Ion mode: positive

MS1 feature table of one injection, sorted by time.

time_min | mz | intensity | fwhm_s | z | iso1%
17.26 | 526.535 | 4.3e1 | 6 | - | -
17.26 | 560.519 | 4.1e1 | 37 | - | -
17.26 | 597.605 | 4.1e1 | 9 | - | -
17.26 | 688.682 | 3.8e1 | 8 | - | -
17.26 | 558.501 | 3.0e1 | 5 | - | -
17.26 | 420.327 | 2.8e1 | 5 | - | -
17.26 | 605.905 | 2.7e1 | 6 | - | -
17.26 | 556.572 | 2.7e1 | 8 | - | -
17.26 | 653.685 | 2.5e1 | 11 | - | -
17.26 | 629.575 | 2.2e1 | 6 | - | -
17.26 | 679.707 | 2.1e1 | 4 | - | -
17.26 | 365.896 | 2.0e1 | 8 | - | -
17.26 | 742.715 | 1.8e1 | 5 | - | -
17.26 | 485.358 | 1.4e1 | 5 | - | -
17.27 | 690.679 | 5.1e1 | 5 | - | -
17.27 | 609.623 | 4.8e1 | 14 | - | -
17.27 | 666.682 | 4.2e1 | 5 | - | -
17.27 | 559.498 | 3.1e1 | 6 | - | -
17.27 | 773.813 | 1.9e1 | 6 | - | -
17.28 | 652.668 | 4.8e1 | 9 | - | -
17.28 | 581.575 | 4.4e1 | 4 | - | -
17.28 | 487.360 | 4.2e1 | 11 | - | -
17.28 | 661.651 | 3.1e1 | 7 | - | -
17.28 | 670.632 | 3.1e1 | 11 | - | -
17.28 | 455.321 | 2.7e1 | 4 | - | -
17.28 | 634.878 | 2.4e1 | 5 | - | -
17.28 | 542.570 | 2.3e1 | 5 | - | -
17.28 | 525.518 | 2.3e1 | 5 | - | -
17.28 | 641.595 | 2.1e1 | 4 | - | -
17.28 | 468.459 | 1.7e1 | 4 | - | -
17.28 | 741.864 | 1.5e1 | 4 | - | -
17.28 | 478.442 | 1.2e1 | 5 | - | -
17.28 | 469.928 | 4.3e1 | 12 | - | -
17.28 | 229.144 | 3.5e1 | 3 | - | -
17.28 | 304.973 | 3.2e1 | 10 | - | -
17.28 | 215.127 | 2.9e1 | 5 | - | -
17.28 | 696.648 | 2.4e1 | 3 | - | -
17.28 | 859.622 | 2.1e1 | 4 | - | -
17.29 | 422.341 | 3.8e1 | 12 | - | -
17.29 | 555.568 | 3.1e1 | 9 | - | -
17.29 | 355.278 | 3.0e1 | 4 | - | -
17.29 | 549.509 | 2.9e1 | 3 | - | -
17.29 | 589.548 | 2.8e1 | 3 | - | -
17.29 | 514.534 | 1.9e1 | 4 | - | -
17.29 | 304.301 | 1.5e1 | 4 | - | -
17.30 | 688.671 | 4.8e1 | 6 | - | -
17.30 | 614.566 | 4.6e1 | 5 | - | -
17.30 | 579.568 | 4.5e1 | 6 | - | -
17.30 | 413.268 | 4.3e1 | 12 | - | -
17.30 | 575.524 | 3.3e1 | 10 | - | -
17.30 | 730.726 | 2.5e1 | 11 | - | -
17.30 | 681.717 | 2.1e1 | 4 | - | -
17.30 | 702.870 | 2.0e1 | 11 | - | -
17.31 | 399.309 | 4.6e1 | 6 | - | -
17.31 | 633.624 | 3.5e1 | 5 | - | -
17.31 | 146.983 | 3.3e1 | 36 | - | -
17.31 | 705.709 | 1.7e1 | 5 | - | -
17.31 | 136.025 | 1.1e1 | 6 | - | -
17.32 | 355.283 | 2.6e1 | 9 | - | -
17.32 | 542.560 | 2.3e1 | 6 | - | -
17.33 | 666.696 | 3.6e1 | 11 | - | -
17.33 | 651.651 | 3.3e1 | 4 | - | -
17.33 | 603.568 | 3.1e1 | 4 | - | -
17.33 | 600.545 | 2.8e1 | 4 | - | -
17.33 | 537.917 | 2.6e1 | 9 | - | -
17.33 | 663.465 | 1.9e1 | 4 | - | -
17.34 | 644.608 | 5.1e1 | 13 | - | -
17.34 | 567.557 | 4.6e1 | 4 | - | -
17.34 | 541.550 | 3.2e1 | 6 | - | -
17.34 | 496.484 | 3.1e1 | 12 | - | -
17.34 | 675.654 | 3.0e1 | 3 | - | -
17.34 | 703.691 | 2.2e1 | 9 | - | -
17.34 | 103.957 | 2.1e1 | 12 | - | -
17.34 | 673.891 | 2.0e1 | 12 | - | -
17.34 | 508.945 | 2.0e1 | 8 | - | -
17.34 | 689.675 | 2.0e1 | 5 | - | -
17.34 | 619.607 | 4.3e1 | 7 | - | -
17.34 | 534.504 | 4.3e1 | 16 | - | -
17.34 | 401.940 | 4.1e1 | 13 | - | -
17.34 | 718.734 | 3.3e1 | 10 | - | -
17.34 | 572.517 | 3.0e1 | 14 | - | -
17.34 | 326.878 | 2.5e1 | 14 | - | -
17.34 | 682.633 | 2.4e1 | 5 | - | -
17.34 | 440.954 | 1.8e1 | 5 | - | -
17.34 | 490.441 | 1.1e1 | 6 | - | -
17.35 | 563.536 | 4.1e1 | 10 | - | -
17.35 | 613.536 | 2.2e1 | 7 | - | -
17.35 | 521.488 | 2.0e1 | 7 | - | -
17.36 | 443.334 | 4.7e1 | 9 | - | -
17.36 | 586.527 | 3.3e1 | 11 | - | -
17.36 | 677.674 | 2.8e1 | 9 | - | -
17.36 | 643.603 | 2.2e1 | 5 | - | -
17.36 | 585.507 | 2.0e1 | 3 | - | -
17.36 | 414.283 | 1.8e1 | 2 | - | -
17.36 | 710.666 | 1.7e1 | 6 | - | -
17.36 | 1016.765 | 1.1e1 | 3 | - | -
17.37 | 589.554 | 3.5e1 | 6 | - | -
17.37 | 645.615 | 3.4e1 | 4 | - | -
17.37 | 716.706 | 3.0e1 | 4 | - | -
17.37 | 714.700 | 3.0e1 | 5 | - | -
17.37 | 601.541 | 2.8e1 | 5 | - | -
17.37 | 484.485 | 2.0e1 | 12 | - | -
17.37 | 427.301 | 1.9e1 | 10 | - | -
17.37 | 480.451 | 1.8e1 | 4 | - | -
17.38 | 413.274 | 4.2e1 | 5 | - | -
17.38 | 614.558 | 3.8e1 | 11 | - | -
17.38 | 718.717 | 3.1e1 | 4 | - | -
17.38 | 598.527 | 2.5e1 | 7 | - | -
17.38 | 433.337 | 2.4e1 | 7 | - | -
17.38 | 462.857 | 1.7e1 | 6 | - | -
17.38 | 490.441 | 1.1e1 | 6 | - | -
17.39 | 672.644 | 5.0e1 | 4 | - | -
17.39 | 549.506 | 3.1e1 | 5 | - | -
17.39 | 457.328 | 2.2e1 | 5 | - | -
17.39 | 641.585 | 2.1e1 | 4 | - | -
17.39 | 766.739 | 1.7e1 | 6 | - | -
17.39 | 124.087 | 1.3e1 | 8 | - | -
17.39 | 455.313 | 4.5e1 | 8 | - | -
17.39 | 581.581 | 4.0e1 | 9 | - | -
17.39 | 569.585 | 3.1e1 | 14 | - | -
17.39 | 656.621 | 2.6e1 | 5 | - | -
17.39 | 558.504 | 2.5e1 | 6 | - | -
17.39 | 217.104 | 2.4e1 | 12 | - | -
17.39 | 705.836 | 2.1e1 | 4 | - | -
17.39 | 519.479 | 1.9e1 | 4 | - | -
17.40 | 666.690 | 3.9e1 | 5 | - | -
17.40 | 611.635 | 3.8e1 | 6 | - | -
17.40 | 399.318 | 3.0e1 | 6 | - | -
17.40 | 587.527 | 2.8e1 | 3 | - | -
17.40 | 701.667 | 2.1e1 | 4 | - | -
17.41 | 593.583 | 5.0e1 | 29 | - | -
17.41 | 649.651 | 4.1e1 | 9 | - | -
17.41 | 598.634 | 3.2e1 | 6 | - | -
17.41 | 579.470 | 2.2e1 | 6 | - | -
17.41 | 643.584 | 1.8e1 | 6 | - | -
17.41 | 516.446 | 1.6e1 | 5 | - | -
17.41 | 301.161 | 1.1e1 | 3 | - | -
17.42 | 635.628 | 5.1e1 | 3 | - | -
17.42 | 595.602 | 4.3e1 | 10 | - | -
17.42 | 686.656 | 4.1e1 | 6 | - | -
17.42 | 647.633 | 4.0e1 | 16 | - | -
17.42 | 421.328 | 3.8e1 | 7 | - | -
17.42 | 512.515 | 3.4e1 | 24 | - | -
17.42 | 556.571 | 3.2e1 | 3 | - | -
17.42 | 600.545 | 3.1e1 | 3 | - | -
17.42 | 525.519 | 2.9e1 | 3 | - | -
17.42 | 691.693 | 2.6e1 | 4 | - | -
17.42 | 615.567 | 2.1e1 | 6 | - | -
17.42 | 870.764 | 1.6e1 | 6 | - | -
17.43 | 630.588 | 5.2e1 | 4 | - | -
17.43 | 581.592 | 4.2e1 | 8 | - | -
17.43 | 229.141 | 3.9e1 | 23 | - | -
17.43 | 583.603 | 2.5e1 | 5 | - | -
17.43 | 542.571 | 2.1e1 | 12 | - | -
17.43 | 102.090 | 1.9e1 | 8 | - | -
17.44 | 692.712 | 4.5e1 | 5 | - | -
17.44 | 644.620 | 4.4e1 | 4 | - | -
17.44 | 526.529 | 4.3e1 | 6 | - | -
17.44 | 680.682 | 4.0e1 | 4 | - | -
17.44 | 584.603 | 3.7e1 | 5 | - | -
17.44 | 566.889 | 3.0e1 | 6 | - | -
17.44 | 671.622 | 1.8e1 | 6 | - | -
17.45 | 469.928 | 4.9e1 | 12 | - | -
17.45 | 658.625 | 4.9e1 | 14 | - | -
17.45 | 690.680 | 3.9e1 | 4 | - | -
17.45 | 508.492 | 3.7e1 | 6 | - | -
17.45 | 561.520 | 2.7e1 | 3 | - | -
17.45 | 521.478 | 2.5e1 | 5 | - | -
17.45 | 605.908 | 2.3e1 | 7 | - | -
17.45 | 559.497 | 2.0e1 | 7 | - | -
17.45 | 585.495 | 2.0e1 | 5 | - | -
17.45 | 504.442 | 1.5e1 | 5 | - | -
17.45 | 513.528 | 1.2e1 | 6 | - | -
17.45 | 452.431 | 1.2e1 | 4 | - | -
17.45 | 524.524 | 5.2e1 | 3 | - | -
17.45 | 690.691 | 4.8e1 | 10 | - | -
17.45 | 688.670 | 4.7e1 | 17 | - | -
17.45 | 665.680 | 3.1e1 | 5 | - | -
17.45 | 702.879 | 2.4e1 | 3 | - | -
17.45 | 527.544 | 2.1e1 | 10 | - | -
17.45 | 732.724 | 2.0e1 | 4 | - | -
17.45 | 629.576 | 1.9e1 | 4 | - | -
17.45 | 440.938 | 1.5e1 | 8 | - | -
17.45 | 611.507 | 1.5e1 | 8 | - | -
17.45 | 468.448 | 1.5e1 | 3 | - | -
17.45 | 466.451 | 1.1e1 | 6 | - | -
17.46 | 688.683 | 4.2e1 | 9 | - | -
17.46 | 1022.657 | 4.0e1 | 10 | 1 | 51
17.46 | 597.621 | 3.5e1 | 12 | - | -
17.46 | 532.478 | 2.9e1 | 7 | - | -
17.46 | 197.972 | 2.4e1 | 4 | - | -
17.46 | 112.086 | 1.1e1 | 3 | - | -
17.47 | 536.512 | 4.8e1 | 4 | - | -
17.47 | 672.647 | 4.5e1 | 6 | - | -
17.47 | 635.621 | 4.4e1 | 3 | - | -
17.47 | 700.679 | 3.8e1 | 11 | - | -
17.47 | 577.553 | 3.7e1 | 11 | - | -
17.47 | 726.689 | 2.8e1 | 16 | - | -
17.47 | 539.538 | 2.8e1 | 17 | - | -
17.47 | 659.646 | 2.7e1 | 7 | - | -
17.47 | 626.667 | 2.4e1 | 5 | - | -
17.47 | 518.476 | 2.0e1 | 2 | - | -
17.47 | 556.475 | 1.9e1 | 3 | - | -
17.47 | 495.484 | 1.3e1 | 2 | - | -
17.47 | 977.779 | 1.2e1 | 6 | - | -
17.48 | 215.127 | 3.3e1 | 15 | - | -
17.48 | 734.780 | 3.1e1 | 9 | - | -
17.48 | 579.573 | 3.1e1 | 4 | - | -
17.48 | 802.807 | 2.1e1 | 6 | - | -
17.48 | 746.756 | 1.8e1 | 2 | - | -
17.48 | 500.521 | 1.6e1 | 5 | - | -
17.48 | 637.843 | 1.5e1 | 5 | - | -
17.48 | 780.897 | 1.5e1 | 4 | - | -
17.49 | 419.322 | 3.2e1 | 4 | - | -
17.49 | 304.970 | 3.0e1 | 4 | - | -
17.49 | 498.495 | 2.5e1 | 4 | - | -
17.49 | 236.981 | 1.8e1 | 8 | - | -
17.49 | 613.536 | 1.7e1 | 4 | - | -
17.49 | 359.236 | 1.7e1 | 4 | - | -
17.49 | 173.080 | 1.1e1 | 9 | - | -
17.50 | 574.531 | 4.7e1 | 4 | - | -
17.50 | 623.452 | 2.6e1 | 10 | - | -
17.50 | 504.455 | 2.1e1 | 6 | - | -
17.50 | 102.092 | 2.0e1 | 5 | - | -
17.50 | 543.453 | 1.4e1 | 7 | - | -
17.50 | 609.620 | 4.5e1 | 4 | - | -
17.50 | 546.497 | 3.0e1 | 10 | - | -
17.50 | 687.667 | 2.3e1 | 5 | - | -
17.50 | 653.690 | 2.2e1 | 8 | - | -
17.50 | 740.706 | 1.9e1 | 5 | - | -
17.50 | 365.890 | 1.4e1 | 9 | - | -
17.51 | 526.537 | 4.3e1 | 12 | - | -
17.51 | 642.600 | 4.2e1 | 20 | - | -
17.51 | 704.710 | 3.9e1 | 6 | - | -
17.51 | 510.502 | 3.5e1 | 7 | - | -
17.51 | 714.690 | 3.3e1 | 8 | - | -
17.51 | 677.686 | 3.2e1 | 7 | - | -
17.51 | 698.653 | 2.6e1 | 10 | - | -
17.51 | 537.922 | 2.5e1 | 7 | - | -
17.51 | 657.620 | 2.4e1 | 7 | - | -
17.51 | 419.316 | 2.3e1 | 5 | - | -
17.52 | 551.529 | 4.1e1 | 13 | - | -
17.52 | 706.725 | 3.5e1 | 4 | - | -
17.52 | 559.490 | 3.2e1 | 4 | - | -
17.52 | 612.548 | 3.0e1 | 9 | - | -
17.52 | 612.648 | 2.9e1 | 11 | - | -
17.52 | 1221.752 | 2.5e1 | 5 | - | -
17.52 | 571.610 | 1.6e1 | 4 | - | -
17.52 | 331.212 | 1.4e1 | 11 | - | -
17.52 | 639.534 | 1.0e1 | 4 | - | -
17.53 | 611.633 | 3.4e1 | 6 | - | -
17.53 | 689.674 | 3.0e1 | 5 | - | -
17.53 | 547.504 | 2.6e1 | 8 | - | -
17.53 | 573.514 | 2.3e1 | 5 | - | -
17.53 | 301.155 | 1.4e1 | 4 | - | -
17.53 | 480.459 | 1.3e1 | 6 | - | -
17.54 | 536.520 | 5.1e1 | 18 | - | -
17.54 | 338.341 | 4.1e1 | 11 | - | -
17.54 | 672.630 | 4.1e1 | 4 | - | -
17.54 | 628.582 | 3.9e1 | 12 | - | -
17.54 | 651.666 | 3.8e1 | 6 | - | -
17.54 | 675.662 | 3.5e1 | 16 | - | -
17.54 | 605.907 | 3.2e1 | 4 | - | -
17.54 | 520.482 | 2.9e1 | 13 | - | -
17.54 | 521.478 | 2.5e1 | 5 | - | -
17.54 | 679.705 | 2.3e1 | 3 | - | -
17.54 | 523.495 | 2.1e1 | 3 | - | -
17.54 | 492.442 | 1.7e1 | 5 | - | -
17.55 | 607.599 | 4.5e1 | 10 | - | -
17.55 | 623.635 | 4.2e1 | 29 | - | -
17.55 | 656.629 | 4.0e1 | 7 | - | -
17.55 | 603.564 | 3.4e1 | 8 | - | -
17.55 | 498.506 | 3.0e1 | 14 | - | -
17.55 | 561.516 | 2.4e1 | 3 | - | -
17.55 | 555.567 | 2.1e1 | 8 | - | -
17.55 | 112.089 | 2.0e1 | 5 | - | -
17.55 | 841.798 | 1.9e1 | 7 | - | -
17.55 | 519.471 | 1.8e1 | 5 | - | -
17.55 | 655.583 | 1.5e1 | 4 | - | -
17.56 | 663.660 | 5.1e1 | 17 | - | -
17.56 | 644.618 | 4.9e1 | 4 | - | -
17.56 | 690.696 | 4.2e1 | 5 | - | -
17.56 | 628.571 | 4.0e1 | 4 | - | -
17.56 | 534.507 | 3.8e1 | 11 | - | -
17.56 | 182.192 | 3.6e1 | 8 | - | -
17.56 | 716.717 | 3.4e1 | 4 | - | -
17.56 | 512.525 | 2.9e1 | 9 | - | -
17.56 | 542.555 | 2.7e1 | 4 | - | -
17.56 | 625.652 | 2.7e1 | 3 | - | -
17.56 | 518.471 | 2.2e1 | 5 | - | -
17.56 | 601.556 | 2.1e1 | 4 | - | -
17.56 | 393.299 | 1.5e1 | 3 | - | -
17.56 | 478.443 | 1.3e1 | 6 | - | -
17.56 | 702.689 | 3.6e1 | 2 | - | -
17.56 | 558.502 | 2.9e1 | 7 | - | -
17.56 | 468.455 | 1.1e1 | 4 | - | -
17.57 | 129.988 | 4.8e1 | 16 | - | -
17.57 | 680.700 | 4.5e1 | 12 | - | -
17.57 | 692.703 | 4.0e1 | 8 | - | -
17.57 | 589.544 | 3.7e1 | 11 | - | -
17.57 | 619.604 | 3.4e1 | 5 | - | -
17.57 | 553.553 | 2.9e1 | 3 | - | -
17.57 | 535.495 | 2.7e1 | 5 | - | -
17.57 | 506.468 | 2.5e1 | 10 | - | -
17.57 | 528.539 | 2.3e1 | 4 | - | -
17.57 | 730.719 | 2.3e1 | 9 | - | -
17.57 | 598.633 | 1.9e1 | 5 | - | -
17.57 | 533.473 | 1.9e1 | 4 | - | -
17.57 | 644.901 | 1.6e1 | 4 | - | -
17.58 | 441.303 | 5.1e1 | 16 | - | -
17.58 | 575.531 | 3.0e1 | 5 | - | -
17.58 | 508.478 | 2.4e1 | 4 | - | -
17.58 | 541.551 | 2.3e1 | 5 | - | -
17.58 | 640.676 | 2.3e1 | 4 | - | -
17.58 | 482.472 | 2.1e1 | 13 | - | -
17.58 | 487.370 | 1.8e1 | 4 | - | -
17.58 | 613.538 | 1.7e1 | 5 | - | -
17.59 | 273.168 | 4.7e1 | 15 | - | -
17.59 | 573.504 | 2.1e1 | 4 | - | -
17.59 | 124.089 | 1.7e1 | 7 | - | -
17.60 | 538.528 | 5.0e1 | 5 | - | -
17.60 | 413.274 | 5.0e1 | 9 | - | -
17.60 | 562.528 | 4.8e1 | 4 | - | -
17.60 | 565.551 | 3.8e1 | 9 | - | -
17.60 | 715.704 | 2.0e1 | 2 | - | -
17.60 | 669.606 | 1.9e1 | 6 | - | -
17.60 | 630.772 | 1.6e1 | 4 | - | -
17.61 | 105.956 | 4.5e1 | 8 | - | -
17.61 | 102.128 | 3.9e1 | 10 | - | -
17.61 | 468.102 | 3.6e1 | 2 | - | -
17.61 | 304.975 | 3.4e1 | 7 | - | -
17.61 | 645.604 | 2.2e1 | 4 | - | -
17.61 | 511.514 | 2.1e1 | 6 | - | -
17.61 | 569.852 | 2.0e1 | 5 | - | -
17.61 | 902.731 | 2.0e1 | 3 | - | -
17.61 | 513.524 | 1.1e1 | 5 | - | -
17.61 | 530.836 | 3.9e1 | 9 | - | -
17.61 | 704.689 | 2.8e1 | 2 | - | -
17.61 | 197.978 | 2.7e1 | 6 | - | -
17.61 | 542.550 | 1.7e1 | 4 | - | -
17.61 | 490.430 | 1.5e1 | 5 | - | -
17.61 | 243.122 | 1.0e1 | 5 | - | -
17.62 | 102.094 | 1.5e1 | 8 | - | -
17.63 | 624.638 | 5.0e1 | 3 | - | -
17.63 | 690.685 | 3.7e1 | 6 | - | -
17.63 | 540.552 | 3.3e1 | 3 | - | -
17.63 | 706.712 | 3.1e1 | 4 | - | -
17.63 | 651.675 | 2.4e1 | 4 | - | -
17.63 | 598.834 | 1.9e1 | 11 | - | -
17.63 | 864.774 | 1.2e1 | 6 | - | -
17.64 | 554.565 | 4.7e1 | 5 | - | -
17.64 | 706.735 | 3.1e1 | 4 | - | -
17.64 | 732.741 | 2.9e1 | 3 | - | -
17.65 | 591.561 | 3.8e1 | 8 | - | -
17.65 | 639.658 | 2.0e1 | 4 | - | -
17.65 | 693.703 | 2.0e1 | 4 | - | -
17.65 | 525.518 | 1.9e1 | 5 | - | -
17.65 | 499.901 | 1.6e1 | 5 | - | -
17.66 | 581.593 | 3.3e1 | 4 | - | -
17.66 | 494.472 | 1.6e1 | 5 | - | -
17.67 | 938.768 | 5.1e1 | 11 | 1 | 44
17.67 | 1215.780 | 3.1e1 | 3 | - | -
17.67 | 615.566 | 2.3e1 | 9 | - | -
17.67 | 1111.794 | 2.2e1 | 6 | - | -
17.67 | 871.793 | 2.2e1 | 4 | - | -
17.67 | 796.780 | 2.0e1 | 3 | - | -
17.67 | 1007.751 | 1.9e1 | 4 | - | -
17.67 | 1068.735 | 1.2e1 | 4 | - | -
17.67 | 401.936 | 5.2e1 | 18 | - | -
17.67 | 1022.658 | 3.9e1 | 6 | - | -
17.67 | 1149.813 | 3.9e1 | 7 | - | -
17.67 | 1217.786 | 3.8e1 | 8 | - | -
17.67 | 1278.727 | 3.5e1 | 6 | - | -
17.67 | 839.848 | 3.2e1 | 5 | - | -
17.67 | 619.592 | 2.5e1 | 4 | - | -
17.67 | 1212.759 | 2.4e1 | 5 | - | -
17.67 | 1385.720 | 1.7e1 | 3 | - | -
17.68 | 1006.772 | 4.5e1 | 5 | - | -
17.68 | 1142.731 | 4.3e1 | 4 | - | -
17.68 | 628.593 | 3.0e1 | 6 | - | -
17.68 | 1043.822 | 2.6e1 | 5 | - | -
17.68 | 1247.759 | 2.0e1 | 5 | - | -
17.68 | 1521.710 | 1.7e1 | 5 | - | -
17.68 | 1654.657 | 1.4e1 | 5 | - | -
17.69 | 1353.757 | 3.0e1 | 6 | - | -
17.69 | 1414.680 | 2.8e1 | 6 | - | -
17.69 | 1278.704 | 2.8e1 | 6 | - | -
17.69 | 575.528 | 2.7e1 | 4 | - | -
17.69 | 1482.645 | 2.3e1 | 4 | - | -
17.69 | 1181.732 | 2.1e1 | 4 | - | -
17.69 | 780.883 | 1.7e1 | 3 | - | -
17.69 | 559.492 | 1.6e1 | 5 | - | -
17.69 | 585.507 | 1.6e1 | 5 | - | -
17.69 | 848.860 | 1.5e1 | 4 | - | -
17.69 | 1310.659 | 1.5e1 | 9 | - | -
17.70 | 664.676 | 5.0e1 | 16 | - | -
17.70 | 600.543 | 2.9e1 | 5 | - | -
17.70 | 431.918 | 2.7e1 | 6 | - | -
17.70 | 579.571 | 2.6e1 | 4 | - | -
17.70 | 773.813 | 2.3e1 | 8 | - | -
